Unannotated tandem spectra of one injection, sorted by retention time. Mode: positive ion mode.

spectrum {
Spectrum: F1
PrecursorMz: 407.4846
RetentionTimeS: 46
361.4015|25
360.4077|100
}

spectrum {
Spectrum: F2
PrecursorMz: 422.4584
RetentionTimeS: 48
420.3941|83
403.3552|84
402.4467|26
381.1164|16
379.4329|21
375.4271|14
374.3224|72
367.3930|26
363.1893|12
361.2887|39
360.3843|14
338.3711|17
318.2057|11
293.1854|12
239.2323|100
223.2335|18
195.1589|13
149.1667|19
}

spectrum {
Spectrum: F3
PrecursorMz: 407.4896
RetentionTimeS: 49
389.9700|32
388.3888|96
371.2520|75
363.3275|100
352.7502|25
349.3204|60
239.1129|36
}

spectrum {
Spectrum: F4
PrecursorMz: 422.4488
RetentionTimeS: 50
420.4189|67
406.1179|29
404.9624|34
402.6906|83
382.4639|22
379.2091|47
376.3374|100
375.6839|27
361.0437|31
354.3713|21
346.3409|18
333.3990|26
332.2704|43
276.3148|18
229.8368|19
223.2648|38
168.0461|24
141.0484|21
}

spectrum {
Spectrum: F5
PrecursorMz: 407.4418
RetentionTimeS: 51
391.3797|92
389.1898|23
363.3711|100
301.2780|23
280.9918|22
}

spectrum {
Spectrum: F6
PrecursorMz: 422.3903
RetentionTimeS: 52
420.4416|100
405.4993|82
402.4039|100
394.1617|18
387.3092|16
381.2877|25
377.6721|15
374.3716|59
363.1346|84
362.3234|28
361.4000|60
354.6575|33
334.0025|28
323.3927|19
223.2501|30
168.2018|17
167.0849|40
133.1779|16
}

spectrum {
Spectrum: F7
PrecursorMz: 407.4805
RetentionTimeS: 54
361.4426|24
360.3875|100
}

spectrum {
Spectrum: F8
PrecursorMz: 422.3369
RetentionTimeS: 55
411.4849|18
405.1731|100
404.2884|73
403.4644|78
402.3689|87
379.3267|29
376.4543|64
375.2599|29
363.1889|25
361.3561|27
359.1477|20
337.2086|47
276.0867|27
239.2655|84
195.0214|18
166.9978|22
149.1530|27
107.0965|15
}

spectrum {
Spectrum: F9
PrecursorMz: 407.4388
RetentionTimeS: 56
361.4254|22
360.4366|100
}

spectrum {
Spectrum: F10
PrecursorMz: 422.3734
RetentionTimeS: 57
420.3419|24
406.2660|10
405.3195|44
404.4443|41
403.4273|100
402.3800|25
394.4501|9
382.2094|11
381.2749|10
377.4235|10
376.4582|41
374.4582|35
364.1151|14
362.7991|21
361.2782|14
360.4018|15
240.2006|8
223.0720|9
}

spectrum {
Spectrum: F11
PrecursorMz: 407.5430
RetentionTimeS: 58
361.4530|24
360.4245|100
}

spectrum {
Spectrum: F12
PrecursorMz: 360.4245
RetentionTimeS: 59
345.5556|42
303.4351|100
211.1600|24
}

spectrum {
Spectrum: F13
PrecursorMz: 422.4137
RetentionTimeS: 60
420.4437|42
405.3518|59
403.4922|100
402.4676|38
385.9585|13
380.4079|22
377.1135|29
376.4225|54
374.4296|42
362.3575|15
361.2337|43
336.3284|31
332.8169|35
323.2314|16
285.3239|17
275.8374|13
223.2568|22
149.0361|20
}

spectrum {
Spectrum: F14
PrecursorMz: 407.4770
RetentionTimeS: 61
361.4139|25
360.4067|100
}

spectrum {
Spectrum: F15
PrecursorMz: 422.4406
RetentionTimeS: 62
420.3761|82
411.3734|16
406.2238|27
405.2907|97
404.2911|94
402.4729|83
385.4662|18
378.8262|27
365.4162|22
363.2840|34
361.2929|40
360.4320|20
338.8074|30
336.7662|24
239.2546|100
223.1805|17
168.1483|26
149.9740|17
}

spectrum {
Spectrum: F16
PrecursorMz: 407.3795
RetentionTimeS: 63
361.3851|27
360.3908|100
}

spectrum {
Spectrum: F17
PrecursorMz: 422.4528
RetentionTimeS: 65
406.4110|24
405.3327|75
404.3212|95
403.4450|100
402.4727|63
385.2015|17
380.7678|30
377.3301|17
376.3352|46
374.3715|99
363.2894|30
362.4286|32
361.2738|36
336.3323|21
239.1728|91
191.1703|27
167.1738|16
107.0767|18
}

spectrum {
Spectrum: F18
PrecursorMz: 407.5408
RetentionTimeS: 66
361.4479|23
360.4348|100
}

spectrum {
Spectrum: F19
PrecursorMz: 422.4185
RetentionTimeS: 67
412.1419|11
406.2889|18
405.3381|75
404.3435|31
403.2967|100
402.4469|34
387.0635|16
381.4257|13
377.3945|30
375.4431|50
374.4431|58
363.2561|39
362.3731|15
361.3596|21
359.3903|11
284.9761|13
276.2385|16
239.2503|54
}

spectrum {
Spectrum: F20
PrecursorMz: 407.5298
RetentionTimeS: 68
361.4445|21
360.3734|100
}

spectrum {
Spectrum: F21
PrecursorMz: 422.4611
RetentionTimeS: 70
420.3807|83
406.0918|14
405.1190|91
403.4968|100
393.2739|9
392.2959|11
377.1984|30
376.3586|68
375.4576|20
374.3769|54
364.2577|13
363.3539|43
361.2245|29
338.4141|12
332.3941|22
239.2892|41
195.2271|21
107.1364|17
}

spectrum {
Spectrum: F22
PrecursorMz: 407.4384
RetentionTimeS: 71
361.3865|24
360.3933|100
}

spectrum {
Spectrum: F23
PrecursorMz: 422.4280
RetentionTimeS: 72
420.4276|54
406.4655|16
405.2220|12
404.4306|23
403.3640|100
387.4263|9
386.3109|8
385.3749|19
384.6782|15
379.4036|9
377.4466|10
363.2924|18
361.0650|12
360.1045|13
239.2390|41
166.9763|12
149.0391|12
107.1036|9
}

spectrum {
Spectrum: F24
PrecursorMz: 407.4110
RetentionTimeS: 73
361.4052|23
360.4385|100
}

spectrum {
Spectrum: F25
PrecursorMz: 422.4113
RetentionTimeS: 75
420.3785|95
411.7002|22
405.3001|97
404.4584|96
403.3704|100
402.4401|63
385.3340|18
384.4137|26
376.4430|66
375.6708|48
363.3821|42
362.2169|50
361.0045|27
358.3873|17
239.2688|88
223.1759|27
178.9005|29
107.0328|19
}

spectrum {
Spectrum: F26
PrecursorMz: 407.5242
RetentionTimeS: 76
361.4448|22
360.4199|100
}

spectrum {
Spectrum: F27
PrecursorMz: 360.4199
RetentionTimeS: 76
345.4717|100
343.5074|24
}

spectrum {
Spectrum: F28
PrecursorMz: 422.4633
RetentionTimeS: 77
420.3952|87
405.3131|52
404.2794|28
403.3734|100
402.2747|80
375.4084|25
374.2758|52
365.0564|17
364.2699|24
363.1754|46
362.3417|18
360.3360|22
355.3513|15
353.7459|20
332.3731|46
261.1856|25
239.1360|33
168.0274|25
}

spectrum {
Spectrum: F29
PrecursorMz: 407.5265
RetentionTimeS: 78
361.4039|25
360.3779|100
}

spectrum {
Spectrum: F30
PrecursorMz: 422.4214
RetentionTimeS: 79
420.3570|36
406.4496|27
405.4541|42
404.4870|58
402.6974|100
378.8059|19
377.3922|17
374.4424|59
363.2243|47
361.3339|14
360.2660|20
353.4292|13
336.3960|19
283.1975|12
239.2590|64
221.2202|21
195.1742|12
107.1043|21
}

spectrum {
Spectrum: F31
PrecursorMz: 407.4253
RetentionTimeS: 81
361.4062|24
360.4271|100
}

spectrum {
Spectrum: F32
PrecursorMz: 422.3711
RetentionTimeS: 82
420.3487|73
406.1784|24
405.2980|52
404.4037|47
403.4662|100
402.4007|21
385.2789|31
368.4337|11
363.1778|23
362.3129|11
361.3675|21
360.4021|33
336.9132|13
286.3271|18
239.2626|61
223.2616|13
179.2186|14
167.1718|22
}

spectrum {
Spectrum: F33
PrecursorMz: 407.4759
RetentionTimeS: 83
361.4054|25
360.4203|100
}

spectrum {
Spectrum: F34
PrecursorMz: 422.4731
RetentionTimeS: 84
420.3487|83
405.8791|18
405.1935|91
404.4831|27
403.4524|100
402.4511|58
385.0872|16
378.6861|19
375.6924|14
374.3795|66
363.3273|24
362.3265|18
360.2677|24
332.3952|16
276.3124|28
239.1707|84
168.0888|18
167.1701|23
}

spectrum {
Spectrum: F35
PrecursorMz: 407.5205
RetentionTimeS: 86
360.3951|100
}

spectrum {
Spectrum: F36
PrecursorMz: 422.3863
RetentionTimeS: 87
420.3308|67
405.4014|70
403.4959|100
402.3443|57
379.4115|16
376.4382|55
375.2453|33
374.3410|83
364.4395|19
363.2404|35
362.2317|15
361.2626|31
333.2934|20
332.3282|13
303.2078|16
284.3374|17
223.2577|17
167.1221|22
}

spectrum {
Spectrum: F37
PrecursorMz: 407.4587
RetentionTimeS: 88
361.4373|26
360.3551|100
}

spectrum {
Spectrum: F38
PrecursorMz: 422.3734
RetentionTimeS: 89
420.3807|14
404.7964|28
403.3322|100
402.3235|44
385.4572|8
379.1371|26
374.4503|31
365.0983|9
363.2331|11
362.2641|18
361.2478|9
350.2972|8
337.2516|9
336.4165|13
239.2452|75
195.1869|7
166.9410|12
108.0184|7
}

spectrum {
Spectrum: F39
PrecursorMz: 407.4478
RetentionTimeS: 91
362.3899|11
361.4101|100
}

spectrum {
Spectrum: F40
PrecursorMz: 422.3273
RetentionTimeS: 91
420.5089|72
404.4772|100
402.8540|64
385.3899|19
377.3738|48
376.2993|39
363.2240|32
362.2076|26
361.2085|33
357.3952|14
355.2585|12
347.3832|27
336.3906|33
333.9341|16
240.2099|21
239.2488|68
223.2419|41
149.1351|24
}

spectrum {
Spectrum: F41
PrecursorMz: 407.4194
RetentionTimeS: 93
360.4027|100
}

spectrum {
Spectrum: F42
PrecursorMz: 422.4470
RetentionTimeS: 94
422.4480|41
420.3304|90
404.4713|76
403.4444|100
402.4211|40
385.6883|17
378.6870|14
378.0098|14
377.2744|16
375.8522|73
363.3688|28
362.2009|22
361.3105|46
336.8376|22
239.0631|45
223.1533|15
148.9226|20
107.1162|27
}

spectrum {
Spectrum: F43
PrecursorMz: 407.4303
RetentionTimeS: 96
361.4142|26
360.4111|100
}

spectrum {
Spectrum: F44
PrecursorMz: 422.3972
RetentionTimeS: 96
420.4110|49
405.3982|88
404.4418|23
403.2781|100
378.2823|20
377.6725|13
375.7449|20
363.2161|31
362.4110|10
361.4077|44
359.3610|21
260.3047|12
239.2948|64
224.2124|14
223.2450|19
195.2447|9
179.0483|14
167.0509|10
}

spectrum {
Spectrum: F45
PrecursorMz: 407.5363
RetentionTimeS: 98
361.3505|29
360.3227|100
}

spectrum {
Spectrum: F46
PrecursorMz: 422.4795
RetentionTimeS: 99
420.4029|100
405.2757|57
404.1491|63
403.3365|81
402.4058|49
381.0862|54
378.2044|13
377.4027|61
376.3412|49
375.4104|21
363.2518|48
361.1767|55
345.9068|18
271.2257|13
239.2397|47
168.1092|29
167.0810|19
107.1020|20
}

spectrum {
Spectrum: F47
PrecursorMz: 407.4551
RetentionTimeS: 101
361.4391|24
360.3345|100
}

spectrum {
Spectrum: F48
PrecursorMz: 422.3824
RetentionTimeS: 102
420.4934|44
405.4949|80
404.4668|61
403.3250|100
402.4831|61
395.4124|14
384.8778|14
375.0935|20
374.4310|21
363.1518|15
362.3162|19
361.3263|24
338.1978|16
240.1886|17
239.0942|62
223.1758|23
167.1536|25
149.1555|12
}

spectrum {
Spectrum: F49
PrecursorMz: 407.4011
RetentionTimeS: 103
361.3707|24
360.3832|100
}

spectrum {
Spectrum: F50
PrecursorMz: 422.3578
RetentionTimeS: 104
420.4936|88
405.2603|84
404.4337|49
402.4907|43
387.3356|21
385.7019|19
377.4545|27
375.3770|48
374.3157|16
363.3016|27
362.2540|23
361.2727|52
360.4152|14
287.3471|14
267.2771|19
239.2736|100
223.1383|20
168.0725|18
}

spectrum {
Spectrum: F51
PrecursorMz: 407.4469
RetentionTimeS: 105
361.4228|26
360.4187|100
}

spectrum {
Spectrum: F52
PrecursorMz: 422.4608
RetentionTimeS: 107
406.4320|20
405.3723|100
404.3261|55
403.3465|66
388.3027|19
387.3452|28
377.2556|23
376.4009|51
363.3914|36
361.1242|32
332.3425|27
304.0931|21
286.1637|13
261.3264|13
239.1863|81
195.1436|13
167.0237|12
107.1265|13
}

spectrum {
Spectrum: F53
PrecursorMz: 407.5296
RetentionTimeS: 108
361.3721|26
360.3759|100
}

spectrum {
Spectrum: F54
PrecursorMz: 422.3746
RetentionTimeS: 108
420.4696|88
405.3607|64
404.2804|25
403.3966|100
402.4544|46
395.4112|14
393.3755|11
378.7859|53
377.4350|27
376.3754|58
375.2920|40
374.4607|35
363.2279|50
360.2518|15
311.1965|11
239.2910|29
150.0036|10
149.0145|11
}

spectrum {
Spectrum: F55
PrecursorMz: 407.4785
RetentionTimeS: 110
361.4411|26
360.4378|100
}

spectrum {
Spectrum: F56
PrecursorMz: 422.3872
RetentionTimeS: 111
420.3874|77
404.7264|64
402.7165|91
393.7246|36
387.2125|14
384.1360|29
379.1836|15
374.4268|59
363.1881|69
362.1997|16
361.0310|78
353.4013|40
336.3636|18
239.2386|100
223.1938|36
179.2013|25
167.0956|31
125.1580|12
}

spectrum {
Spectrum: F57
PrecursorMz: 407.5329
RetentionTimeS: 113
361.4012|25
360.3598|100
}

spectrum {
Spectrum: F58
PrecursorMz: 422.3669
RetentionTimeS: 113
406.4735|12
405.2773|52
404.3142|37
403.4126|100
402.4607|23
378.3134|12
377.2993|9
375.3163|28
364.3949|12
363.3070|15
361.3223|34
336.2589|17
333.4128|12
332.3105|15
303.3198|13
149.0475|12
133.0628|9
107.1120|12
}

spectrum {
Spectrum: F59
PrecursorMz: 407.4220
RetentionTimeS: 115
360.4242|100
}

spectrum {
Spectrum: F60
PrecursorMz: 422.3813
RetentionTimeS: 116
414.8415|15
405.3081|85
404.3516|28
403.3613|100
402.4948|89
394.7728|29
379.1808|22
378.2381|11
376.4541|51
364.2510|18
363.3011|61
361.1560|71
359.3683|18
336.6588|18
299.2524|12
239.2390|75
222.9387|16
127.0960|14
}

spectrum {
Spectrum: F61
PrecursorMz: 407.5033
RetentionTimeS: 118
361.3687|22
360.4032|100
}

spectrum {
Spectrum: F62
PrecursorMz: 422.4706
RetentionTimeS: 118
420.3957|100
405.2410|98
404.1059|55
403.4367|82
402.2943|46
385.3511|28
381.2102|20
379.0100|27
377.9190|35
375.4191|30
374.4094|35
364.3005|17
363.1685|41
332.3393|37
240.2729|29
239.2695|79
167.1194|26
107.1308|24
}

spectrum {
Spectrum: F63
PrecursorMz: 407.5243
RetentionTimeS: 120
361.4391|100
}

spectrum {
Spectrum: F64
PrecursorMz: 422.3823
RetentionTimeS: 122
420.4893|34
405.4073|58
404.2757|43
402.7518|100
391.2164|10
387.3336|20
380.4667|13
374.3822|66
363.0213|22
361.3031|32
332.3530|12
294.2140|16
239.2564|51
223.1850|22
217.1832|9
167.1261|13
149.0462|12
107.1231|21
}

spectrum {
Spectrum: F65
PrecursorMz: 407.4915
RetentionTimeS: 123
361.4355|26
360.4142|100
}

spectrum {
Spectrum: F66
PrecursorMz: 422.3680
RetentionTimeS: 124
420.4489|46
405.4115|100
404.4874|33
377.6890|16
376.4380|70
375.3598|23
363.1578|39
362.1295|29
361.1022|20
360.2444|43
350.9649|22
303.2579|18
240.1952|16
239.1963|75
223.2648|24
168.1907|32
167.1433|22
149.1193|17
}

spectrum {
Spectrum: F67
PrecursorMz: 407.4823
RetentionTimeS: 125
361.4069|29
360.4244|100
}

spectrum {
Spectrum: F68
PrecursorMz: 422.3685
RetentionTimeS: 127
422.3732|17
405.3555|76
404.3474|28
403.4392|100
389.2942|14
386.7607|18
376.3863|67
375.4277|11
374.2782|40
363.2190|14
362.2834|15
361.2947|29
360.1464|18
348.1053|11
293.1786|11
239.2778|99
167.0849|19
107.1165|16
}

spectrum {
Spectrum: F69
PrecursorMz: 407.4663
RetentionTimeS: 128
361.4276|22
360.4392|100
}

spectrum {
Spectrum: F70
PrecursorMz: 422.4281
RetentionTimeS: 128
420.3556|58
405.4398|46
403.2135|100
394.3102|8
387.2326|19
384.1848|19
382.4247|14
376.4042|51
375.4635|9
363.2741|27
361.9557|15
360.2922|15
336.8730|11
332.3997|18
271.3020|8
240.2841|10
239.2943|40
223.2848|16
}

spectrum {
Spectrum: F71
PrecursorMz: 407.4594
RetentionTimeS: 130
361.4215|24
360.4146|100
}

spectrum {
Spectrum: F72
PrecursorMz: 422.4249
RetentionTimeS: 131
420.4717|42
405.3459|31
403.4174|100
402.3725|14
377.9616|10
376.3993|48
374.4178|12
363.0750|18
362.2214|19
361.0089|33
336.3509|10
332.3330|17
245.1613|14
240.2667|12
239.2849|14
223.2064|29
167.0955|9
149.1469|11
}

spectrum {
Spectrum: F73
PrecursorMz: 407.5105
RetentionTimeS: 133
361.3529|28
360.3954|100
}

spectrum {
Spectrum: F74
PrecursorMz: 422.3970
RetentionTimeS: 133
420.4056|48
405.3110|87
404.3410|50
403.3691|100
402.4441|75
391.3647|14
379.3405|21
377.3552|29
376.2281|41
363.0668|36
361.4438|47
360.6642|28
336.3573|14
332.2965|15
280.3133|21
239.2799|78
223.1765|23
211.1549|17
}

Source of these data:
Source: Natrarchaeobius chitinivorans
Instrument: LTQ XL
Study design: Intact polar lipids of halo(alkali)philic archaea from hypersaline lakes were profiled, one run per strain. The design is a survey of lipid composition across species, with no experimental treatment.
Material: archaeal biomass lipid extract
Setting: hypersaline lake isolate
Project: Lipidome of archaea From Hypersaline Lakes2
